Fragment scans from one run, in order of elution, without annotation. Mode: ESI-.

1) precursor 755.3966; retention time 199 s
- 391.2139 = 100
- 673.4638 = 100
- 673.4930 = 100

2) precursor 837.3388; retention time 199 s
- 330.2524 = 13
- 419.2552 = 13
- 437.2625 = 13
- 515.9719 = 13
- 517.3358 = 13
- 532.9913 = 13
- 533.6273 = 13
- 551.3222 = 13
- 552.6361 = 13
- 552.6592 = 13
- 570.3289 = 13
- 570.3456 = 13
- 570.9498 = 13
- 570.9800 = 13
- 749.4908 = 13
- 749.5370 = 13
- 750.4990 = 63
- 750.5260 = 100

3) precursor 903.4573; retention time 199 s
- 87.9740 = 5
- 92.9234 = 5
- 617.3328 = 5
- 750.4990 = 11
- 750.5337 = 11
- 764.6462 = 5
- 801.3317 = 5
- 836.5667 = 5
- 837.4488 = 5
- 837.5220 = 100
- 845.5112 = 11
- 846.3531 = 5
- 853.4973 = 5
- 867.4453 = 11
- 867.5281 = 5
- 868.5010 = 5
- 885.4783 = 5
- 885.5118 = 21

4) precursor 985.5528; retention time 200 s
- 697.3374 = 10
- 837.5139 = 10
- 837.5383 = 10
- 903.4391 = 40
- 903.4899 = 20
- 903.5110 = 40
- 903.5447 = 100
- 903.5912 = 40
- 904.4700 = 10
- 925.4662 = 10
- 947.4860 = 30
- 947.5120 = 20
- 947.5422 = 20
- 948.5114 = 20
- 949.4896 = 30
- 967.4513 = 10
- 967.4994 = 10

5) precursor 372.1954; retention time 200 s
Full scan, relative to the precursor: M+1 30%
- 59.0170 = 33
- 74.0268 = 67
- 113.0361 = 33
- 242.1114 = 33
- 276.2045 = 33
- 277.1909 = 100
- 277.2072 = 33
- 294.2158 = 100
- 294.2351 = 33
- 326.1972 = 33
- 326.2200 = 67
- 338.2106 = 100

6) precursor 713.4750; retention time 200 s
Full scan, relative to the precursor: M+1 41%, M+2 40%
- 677.4882 = 1
- 695.9170 = 1
- 711.2165 = 1
- 713.4704 = 100

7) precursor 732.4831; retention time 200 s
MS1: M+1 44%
- 253.2182 = 6
- 389.2126 = 9
- 391.2306 = 19
- 409.2344 = 15
- 645.4429 = 71
- 646.4464 = 12
- 646.4678 = 6
- 713.3503 = 6
- 713.4779 = 76
- 714.4578 = 6
- 732.4741 = 100

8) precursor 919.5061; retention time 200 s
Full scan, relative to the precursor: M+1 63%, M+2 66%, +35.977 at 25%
- 655.2432 = 8
- 859.5424 = 5
- 861.5580 = 100
- 862.5317 = 8
- 862.5729 = 7
- 875.5424 = 35
- 876.5322 = 5
- 919.4999 = 90

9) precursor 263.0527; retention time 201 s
- 41.9961 = 25
- 56.9839 = 50
- 57.9767 = 50
- 74.0231 = 50
- 95.0210 = 50
- 101.9972 = 25
- 102.0043 = 25
- 126.0010 = 100
- 135.0538 = 50
- 137.0731 = 50
- 144.8651 = 75
- 146.8625 = 75
- 177.0184 = 25
- 181.0588 = 25
- 183.0248 = 25

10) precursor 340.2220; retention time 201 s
- 74.0243 = 33
- 92.9328 = 100
- 125.9963 = 33
- 135.0506 = 33
- 146.8642 = 33
- 148.8667 = 33
- 226.0524 = 33

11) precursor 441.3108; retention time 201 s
- 115.0874 = 100
- 116.0709 = 100
- 130.0840 = 100

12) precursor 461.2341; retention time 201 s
- 87.9753 = 75
- 88.0373 = 25
- 89.9660 = 75
- 106.9228 = 25
- 123.9448 = 25
- 130.0808 = 25
- 140.9747 = 100
- 142.9721 = 75
- 142.9788 = 50
- 164.0730 = 25
- 193.9737 = 100
- 195.9789 = 100
- 197.9687 = 25
- 233.1594 = 25
- 246.9850 = 50
- 248.9654 = 25
- 248.9831 = 25
- 417.2894 = 50

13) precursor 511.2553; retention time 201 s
- 85.0401 = 33
- 140.9764 = 67
- 164.0676 = 33
- 179.0320 = 100
- 193.9776 = 33
- 195.9749 = 33
- 461.2412 = 33
- 461.2683 = 33
- 467.2144 = 33
- 467.2296 = 33
- 481.2623 = 33
- 511.2524 = 67

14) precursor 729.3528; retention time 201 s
- 140.9747 = 50
- 467.2265 = 50
- 643.3916 = 50
- 729.3436 = 100

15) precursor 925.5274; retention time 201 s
- 643.4272 = 50
- 729.4498 = 100
- 889.4379 = 100

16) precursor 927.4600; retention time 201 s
- 435.2432 = 50
- 655.2358 = 25
- 865.4266 = 25
- 867.4615 = 50
- 891.4044 = 25
- 891.4379 = 100
- 891.4966 = 75
- 892.4534 = 25
- 925.4402 = 25
- 925.5129 = 50
- 925.5513 = 100
- 925.5941 = 25
- 927.4631 = 49

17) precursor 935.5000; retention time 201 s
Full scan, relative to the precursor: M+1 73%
- 92.9261 = 20
- 671.2337 = 20
- 723.3602 = 20
- 744.4099 = 20
- 891.3834 = 20
- 891.4673 = 80
- 892.4870 = 20
- 897.4599 = 20
- 925.5086 = 40
- 925.5599 = 20
- 927.4674 = 20
- 927.5273 = 100
- 927.5616 = 60
- 928.5118 = 20
- 928.5504 = 20
- 935.5041 = 40

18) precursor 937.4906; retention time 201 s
- 877.4681 = 16
- 891.4631 = 16
- 927.5273 = 48
- 935.4740 = 16
- 935.5170 = 48
- 935.5427 = 32
- 935.5900 = 16
- 937.4907 = 100

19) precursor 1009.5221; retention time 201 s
- 861.5247 = 50
- 878.2383 = 50
- 891.4547 = 50
- 894.3014 = 50
- 935.5814 = 50
- 936.5229 = 50
- 937.4348 = 50
- 937.4821 = 100
- 937.5122 = 100
- 937.5509 = 50
- 938.4805 = 50
- 949.4243 = 50
- 973.4741 = 50
- 991.5098 = 100
- 991.5629 = 50
- 1009.5234 = 100

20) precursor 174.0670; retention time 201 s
- 157.0423 = 50
- 158.0564 = 100
- 171.0443 = 50

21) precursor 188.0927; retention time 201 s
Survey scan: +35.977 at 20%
- 116.0663 = 100

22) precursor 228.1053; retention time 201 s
- 41.9970 = 20
- 42.0016 = 20
- 43.0028 = 40
- 56.9828 = 60
- 57.9724 = 20
- 57.9789 = 20
- 58.9738 = 20
- 74.0183 = 20
- 94.9224 = 20
- 114.0347 = 100
- 115.0015 = 20
- 125.9995 = 40
- 127.0046 = 60
- 146.0208 = 20
- 148.0159 = 20
- 148.0330 = 20
- 184.1061 = 20

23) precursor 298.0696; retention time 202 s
- 59.0138 = 33
- 92.9247 = 67
- 110.0576 = 33
- 110.0724 = 33
- 125.0187 = 33
- 154.0474 = 100
- 164.0118 = 33
- 184.0623 = 33

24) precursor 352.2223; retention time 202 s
- 79.9536 = 50
- 144.8651 = 100
- 246.1642 = 50

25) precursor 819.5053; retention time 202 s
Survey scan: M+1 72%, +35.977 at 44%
- 255.2389 = 7
- 391.2304 = 11
- 409.2286 = 7
- 673.4781 = 79
- 674.4777 = 7
- 674.5214 = 7
- 760.5096 = 93
- 761.4825 = 7
- 761.5174 = 14
- 819.5116 = 100

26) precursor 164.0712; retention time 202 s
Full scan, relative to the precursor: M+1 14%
- 65.9952 = 100

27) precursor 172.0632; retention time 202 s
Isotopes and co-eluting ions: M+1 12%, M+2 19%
- 65.0149 = 11
- 130.0856 = 6
- 157.0370 = 100

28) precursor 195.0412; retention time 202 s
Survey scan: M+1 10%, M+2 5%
- 109.0370 = 50
- 157.0388 = 50
- 160.8456 = 50
- 171.0627 = 50
- 172.0583 = 100

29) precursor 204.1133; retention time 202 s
- 128.0471 = 50
- 130.0808 = 100
- 140.1002 = 50
- 142.0595 = 50
- 158.0582 = 100

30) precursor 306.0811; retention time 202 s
- 74.0243 = 40
- 76.9727 = 20
- 98.0220 = 20
- 102.9659 = 20
- 116.0497 = 40
- 120.9765 = 80
- 130.0632 = 20
- 203.0702 = 20
- 203.0862 = 40
- 226.0461 = 20
- 244.0567 = 20
- 262.0771 = 20
- 270.0529 = 20
- 288.0660 = 100
- 288.0827 = 60

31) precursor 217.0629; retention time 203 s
- 59.0138 = 100
- 74.0232 = 100

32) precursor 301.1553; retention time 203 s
- 43.0010 = 33
- 57.9703 = 33
- 57.9767 = 33
- 74.0195 = 33
- 87.9621 = 33
- 92.9261 = 33
- 94.9252 = 33
- 98.0026 = 33
- 100.0089 = 33
- 101.9972 = 33
- 114.0422 = 100
- 128.0487 = 67
- 128.0551 = 33
- 153.0219 = 33
- 154.0213 = 33
- 214.0537 = 33

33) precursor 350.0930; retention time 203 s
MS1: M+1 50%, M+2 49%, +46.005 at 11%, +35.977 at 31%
- 91.0542 = 50
- 117.0326 = 50
- 120.9796 = 100
- 227.0719 = 50
- 228.1021 = 50
- 288.0590 = 50

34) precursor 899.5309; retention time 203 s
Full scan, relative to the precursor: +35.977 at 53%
- 92.9234 = 4
- 786.5243 = 7
- 804.9473 = 4
- 805.4178 = 4
- 805.4776 = 9
- 807.4927 = 100
- 808.4953 = 9
- 808.5352 = 7
- 899.5281 = 38

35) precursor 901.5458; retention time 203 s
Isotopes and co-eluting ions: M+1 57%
- 92.9247 = 2
- 500.1961 = 2
- 805.4497 = 2
- 807.4448 = 5
- 807.5247 = 22
- 807.5486 = 5
- 808.4833 = 2
- 863.4355 = 2
- 865.4434 = 2
- 899.4776 = 10
- 899.5323 = 14
- 899.5661 = 13
- 901.5479 = 100

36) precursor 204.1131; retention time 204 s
- 130.0616 = 100

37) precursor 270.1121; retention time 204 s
- 59.0127 = 100
- 92.9288 = 50
- 94.9279 = 100
- 173.0699 = 50

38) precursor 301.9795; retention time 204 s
- 72.9379 = 50
- 87.9687 = 100
- 89.9687 = 100
- 134.0466 = 100
- 154.0283 = 50
- 155.0326 = 50
- 226.1729 = 50

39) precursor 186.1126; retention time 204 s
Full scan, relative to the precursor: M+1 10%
- 41.9989 = 100

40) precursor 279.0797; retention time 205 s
- 56.9807 = 40
- 57.9693 = 20
- 83.0218 = 20
- 83.9913 = 20
- 84.9987 = 20
- 91.0542 = 20
- 92.9316 = 40
- 95.0238 = 20
- 102.0030 = 60
- 114.0048 = 40
- 125.9996 = 100
- 141.0166 = 40
- 144.8669 = 40
- 144.8771 = 40
- 146.8677 = 40

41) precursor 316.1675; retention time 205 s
- 146.8575 = 50
- 187.1079 = 100
- 199.0676 = 50
- 280.1112 = 50

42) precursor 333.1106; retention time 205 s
- 46.9927 = 13
- 59.0128 = 13
- 94.9197 = 13
- 128.0345 = 100
- 142.0614 = 13
- 150.0556 = 26
- 165.0681 = 13
- 193.0551 = 13
- 227.0678 = 13
- 229.0689 = 26
- 241.0632 = 38
- 258.9250 = 26
- 260.9162 = 13
- 275.1035 = 13

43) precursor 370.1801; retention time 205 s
- 58.0292 = 50
- 59.0106 = 50
- 128.0281 = 50
- 191.0397 = 50
- 275.1781 = 100
- 336.1931 = 100

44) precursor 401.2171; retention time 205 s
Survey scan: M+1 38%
- 92.9207 = 25
- 116.0710 = 100
- 129.1020 = 50
- 228.1723 = 50
- 272.1540 = 75

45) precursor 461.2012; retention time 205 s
- 70.9429 = 20
- 87.9780 = 40
- 89.9647 = 20
- 115.0499 = 20
- 123.9465 = 20
- 140.9665 = 20
- 140.9782 = 100
- 142.9722 = 40
- 193.9758 = 100
- 195.9712 = 60
- 197.9689 = 20
- 229.1306 = 20
- 229.9544 = 20
- 241.0698 = 60
- 246.9764 = 20
- 248.9767 = 40
- 301.9742 = 40
- 303.9847 = 40

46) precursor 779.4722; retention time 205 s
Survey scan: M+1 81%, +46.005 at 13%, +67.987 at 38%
- 193.9778 = 67
- 241.0654 = 33
- 461.2024 = 100

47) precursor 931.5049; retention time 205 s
- 779.4083 = 14
- 779.4515 = 41
- 779.4789 = 27
- 837.3395 = 14
- 838.6289 = 14
- 852.4677 = 14
- 852.4964 = 14
- 874.3168 = 14
- 893.4578 = 14
- 895.4498 = 14
- 895.4750 = 14
- 896.4718 = 14
- 931.5081 = 100

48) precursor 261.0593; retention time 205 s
- 74.0244 = 25
- 97.0466 = 75
- 119.0494 = 25
- 139.0545 = 50
- 144.8703 = 100

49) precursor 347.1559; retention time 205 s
- 43.0001 = 50
- 328.9185 = 100

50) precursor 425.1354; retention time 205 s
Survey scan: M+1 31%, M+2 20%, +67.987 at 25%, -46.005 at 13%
- 70.9453 = 25
- 72.9404 = 25
- 74.0256 = 75
- 98.0235 = 25
- 135.0409 = 25
- 140.9648 = 25
- 142.9705 = 25
- 155.0835 = 50
- 174.0511 = 25
- 192.0646 = 25
- 193.9817 = 25
- 195.9731 = 25
- 211.1221 = 50
- 224.9512 = 25
- 229.1284 = 100
- 246.9720 = 25
- 255.1045 = 100
- 269.0658 = 75

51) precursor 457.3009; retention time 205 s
- 78.9616 = 50
- 131.9514 = 50
- 192.0685 = 50
- 199.0894 = 50
- 202.1184 = 50
- 229.1242 = 50
- 255.1090 = 50
- 301.0910 = 50
- 315.1640 = 50
- 336.1312 = 100
- 353.3568 = 50
- 356.1065 = 50
- 361.0582 = 50
- 365.1172 = 50
- 413.2581 = 50

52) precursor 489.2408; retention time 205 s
- 87.9741 = 20
- 140.9732 = 80
- 142.9722 = 60
- 144.9684 = 20
- 150.0470 = 20
- 189.0678 = 60
- 189.0794 = 20
- 193.9660 = 40
- 193.9836 = 80
- 195.9692 = 60
- 197.9669 = 20
- 246.9764 = 40
- 248.9789 = 80
- 250.9784 = 40
- 301.9840 = 60
- 303.9823 = 40
- 459.2219 = 100
- 489.2361 = 60

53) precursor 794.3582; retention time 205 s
- 92.9275 = 50
- 152.8917 = 50
- 262.7784 = 50
- 459.2249 = 100
- 489.2330 = 50
- 530.5355 = 50
- 546.5457 = 100
- 604.5074 = 50
- 744.5639 = 50
- 758.4308 = 50
- 794.3666 = 50

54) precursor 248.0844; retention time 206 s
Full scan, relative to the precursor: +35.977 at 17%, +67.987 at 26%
- 74.0292 = 100
- 82.0363 = 100
- 83.0474 = 100
- 84.0556 = 100
- 116.0497 = 100
- 116.0588 = 50
- 142.0596 = 50
- 159.0845 = 50
- 203.0783 = 50
- 203.0883 = 50

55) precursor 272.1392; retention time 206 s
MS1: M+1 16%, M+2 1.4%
- 41.9998 = 67
- 82.0185 = 67
- 91.0542 = 100
- 94.9210 = 33
- 117.0281 = 33
- 137.0731 = 67
- 158.0600 = 67
- 203.0763 = 33

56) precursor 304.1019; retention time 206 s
- 72.9415 = 6
- 87.9700 = 6
- 89.9700 = 12
- 94.9238 = 12
- 135.0294 = 100
- 136.0387 = 56
- 172.0676 = 34
- 267.0687 = 6
- 268.0732 = 65

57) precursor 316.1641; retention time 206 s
- 116.9247 = 33
- 130.0856 = 33
- 135.0294 = 67
- 136.0288 = 100
- 141.0098 = 33
- 146.8625 = 33
- 172.0621 = 67
- 268.0685 = 100
- 268.0778 = 33
- 272.1700 = 33

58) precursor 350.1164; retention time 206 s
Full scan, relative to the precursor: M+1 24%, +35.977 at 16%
- 41.9998 = 100
- 82.0172 = 18
- 83.0230 = 9
- 91.0542 = 45
- 95.0210 = 9
- 97.0341 = 9
- 99.0137 = 9
- 111.0534 = 9
- 137.0731 = 27
- 154.0945 = 18
- 154.1033 = 18
- 158.0653 = 36
- 229.1304 = 45
- 292.0626 = 9

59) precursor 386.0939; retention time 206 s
- 41.9980 = 28
- 74.0232 = 14
- 91.0528 = 14
- 94.9251 = 14
- 95.0196 = 14
- 95.0265 = 14
- 114.0332 = 14
- 117.0296 = 14
- 147.0550 = 14
- 154.0928 = 28
- 158.0565 = 100
- 201.0669 = 14
- 229.1368 = 88
- 272.1306 = 28
- 272.1399 = 28

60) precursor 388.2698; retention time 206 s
- 41.9970 = 25
- 83.0217 = 25
- 97.0438 = 25
- 134.0515 = 25
- 135.0294 = 25
- 137.0715 = 25
- 154.0980 = 25
- 158.0618 = 75
- 229.1346 = 100
- 233.2281 = 25
- 272.1352 = 50
- 293.0528 = 25
- 388.2651 = 100

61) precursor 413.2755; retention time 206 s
- 73.0412 = 40
- 119.9817 = 20
- 130.0872 = 80
- 135.0326 = 60
- 144.9632 = 20
- 199.1706 = 20
- 208.1374 = 40
- 243.1642 = 20
- 255.0863 = 100
- 256.0860 = 40
- 257.0921 = 20
- 284.1587 = 20
- 312.2792 = 20
- 353.0211 = 20
- 369.2715 = 20
- 375.1188 = 20
- 388.2595 = 40
- 413.2807 = 60

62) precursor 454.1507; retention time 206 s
- 59.0127 = 25
- 78.9591 = 25
- 144.8651 = 25
- 146.8591 = 25
- 180.0770 = 25
- 198.0775 = 25
- 212.0806 = 25
- 215.1158 = 100
- 228.0512 = 25
- 255.0796 = 50
- 362.0492 = 25
- 400.1270 = 25
- 413.2550 = 25
- 413.2693 = 25
- 418.1798 = 50

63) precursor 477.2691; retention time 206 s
- 71.0222 = 25
- 88.0346 = 25
- 179.0358 = 50
- 179.0790 = 50
- 267.0756 = 25
- 418.1827 = 25
- 449.1361 = 25
- 454.3176 = 25
- 477.2665 = 100

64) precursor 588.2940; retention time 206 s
- 96.9593 = 25
- 121.9894 = 25
- 140.9697 = 25
- 195.9750 = 25
- 262.7782 = 25
- 262.7919 = 25
- 294.0663 = 25
- 338.7172 = 25
- 410.9730 = 25
- 465.2697 = 25
- 477.2511 = 50
- 508.3305 = 100
- 509.3321 = 25
- 544.3203 = 25
- 545.2321 = 25
- 588.2968 = 100

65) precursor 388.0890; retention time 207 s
- 74.0232 = 50
- 158.0618 = 100
- 229.1368 = 100
- 272.1468 = 50
- 308.1290 = 50

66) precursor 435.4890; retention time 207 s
- 140.9764 = 40
- 142.9738 = 60
- 193.9776 = 100
- 195.9730 = 40
- 248.9765 = 20
- 301.9887 = 40

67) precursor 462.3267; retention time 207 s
- 70.9464 = 10
- 89.9687 = 10
- 92.9301 = 19
- 123.9417 = 10
- 125.9459 = 10
- 140.9764 = 49
- 142.9687 = 29
- 144.9683 = 10
- 178.9531 = 19
- 193.9776 = 29
- 195.9769 = 100
- 197.9707 = 10
- 212.8404 = 10
- 242.0764 = 10
- 248.9898 = 19
- 250.9782 = 29
- 301.9814 = 19
- 303.9771 = 19

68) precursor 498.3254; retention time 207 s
- 87.9766 = 100
- 89.9673 = 100
- 96.9234 = 33
- 130.0872 = 33
- 140.9714 = 67
- 142.9755 = 67
- 144.9666 = 67
- 193.9717 = 33
- 195.9769 = 100
- 197.9667 = 67
- 246.9762 = 33
- 248.9721 = 67
- 250.9737 = 100
- 301.9740 = 67
- 303.9894 = 67
- 409.9851 = 67
- 462.9841 = 67
- 498.3249 = 67

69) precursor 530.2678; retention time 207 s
- 92.9234 = 50
- 135.0310 = 50
- 146.8608 = 50
- 148.8582 = 50
- 262.7896 = 100
- 264.7728 = 50
- 487.0781 = 50

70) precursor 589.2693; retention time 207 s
- 125.9411 = 25
- 409.9709 = 25
- 505.2306 = 25
- 509.3575 = 50
- 561.0747 = 25
- 579.3506 = 50
- 579.3845 = 100

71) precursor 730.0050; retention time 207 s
- 72.9439 = 50
- 92.9234 = 50
- 427.6519 = 50
- 445.9762 = 50
- 509.3385 = 50
- 579.3979 = 100
- 579.4115 = 100
- 589.2889 = 50
- 643.3917 = 50

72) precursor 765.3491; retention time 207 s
- 480.6276 = 100
- 729.2830 = 100

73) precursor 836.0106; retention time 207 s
- 277.3242 = 33
- 489.4813 = 33
- 515.9655 = 33
- 517.3260 = 33
- 532.9944 = 33
- 533.6596 = 33
- 534.3253 = 33
- 534.9848 = 33
- 541.4818 = 33
- 549.9999 = 33
- 550.6394 = 33
- 551.3287 = 67
- 551.9756 = 33
- 568.9872 = 33
- 644.4792 = 33
- 748.4947 = 67
- 749.4984 = 100
- 749.5292 = 67

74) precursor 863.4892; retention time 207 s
- 696.9440 = 20
- 748.4716 = 20
- 748.5062 = 20
- 749.4907 = 20
- 835.5020 = 20
- 835.5629 = 60
- 836.4689 = 20
- 836.5380 = 100
- 836.5746 = 40
- 863.4767 = 60

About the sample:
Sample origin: Homo sapiens
Acquired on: ABI Sciex 6600 TripleTOF
Material: Cultured cells
Genotype: circLARP2 knockout
Strain: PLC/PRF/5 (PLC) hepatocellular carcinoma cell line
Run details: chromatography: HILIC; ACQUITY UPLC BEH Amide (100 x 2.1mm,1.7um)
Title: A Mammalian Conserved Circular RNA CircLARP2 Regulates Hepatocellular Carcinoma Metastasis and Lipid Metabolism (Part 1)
